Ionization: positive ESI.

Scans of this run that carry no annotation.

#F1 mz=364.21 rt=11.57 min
89.0599	43
107.0855	36
265.0964	999
364.2146	280

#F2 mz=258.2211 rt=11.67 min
106.0650	248
148.1118	999
258.2211	151

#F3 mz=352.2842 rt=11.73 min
81.0699	122
93.0698	72
95.0855	68
109.1013	125
126.1276	462
154.1227	180
166.1591	342
180.1379	144
212.1645	581
220.1711	106
240.1586	56
252.1953	668
334.2740	119
352.2850	999

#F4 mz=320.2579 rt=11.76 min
97.1009	30
99.0802	132
106.0650	30
129.0907	48
148.1119	429
202.1589	149
256.2055	271
288.2316	999
320.2579	615

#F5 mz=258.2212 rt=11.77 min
106.0650	502
148.1119	999
258.2211	431

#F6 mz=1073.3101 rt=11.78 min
91.0573	712
167.0551	266
225.0429	238
285.0092	718
286.0098	211
299.0610	722
300.0627	235
355.0696	999
356.0695	495
359.0282	667
360.0290	313
371.1012	193
429.0887	254
430.0888	172

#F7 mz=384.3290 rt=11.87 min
81.0699	797
83.0856	487
95.0854	891
97.1012	490
109.1012	527
121.1008	227
123.1165	324
135.1163	289
161.1325	218
301.2888	359
319.2988	999
336.3246	449
367.3018	201
384.3286	538

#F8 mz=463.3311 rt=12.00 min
153.1053	35
239.0817	169
250.8093	37
251.0812	984
252.0875	81
294.1359	36
322.1692	36
350.1974	336
351.2064	488
363.2063	68
364.2098	577
463.3308	999

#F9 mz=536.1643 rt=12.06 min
91.0572	123
149.0447	133
167.0551	301
223.0637	40
225.0431	52
239.0945	83
281.0500	106
283.0293	61
299.0608	999
344.9761	150
359.0279	88
415.0355	133

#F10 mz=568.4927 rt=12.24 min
81.0698	65
83.0856	61
90.0549	999
95.0852	62
97.1011	65
107.0851	43
121.1010	65
135.1169	88
145.1009	44
237.2209	143
266.2475	43
326.2682	422
344.2789	152

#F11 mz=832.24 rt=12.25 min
91.0573	413
149.0446	157
167.0556	316
221.0840	187
225.0431	201
239.0946	496
281.0512	109
285.0090	450
299.0610	726
344.9766	132
355.0697	999
359.0278	200
415.0369	84
418.9945	90

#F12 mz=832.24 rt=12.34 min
91.0573	693
149.0447	195
167.0551	395
221.0840	171
225.0426	347
239.0947	666
268.9782	102
281.0503	129
285.0092	509
299.0608	995
344.9761	197
355.0695	999
359.0284	349
415.0367	157
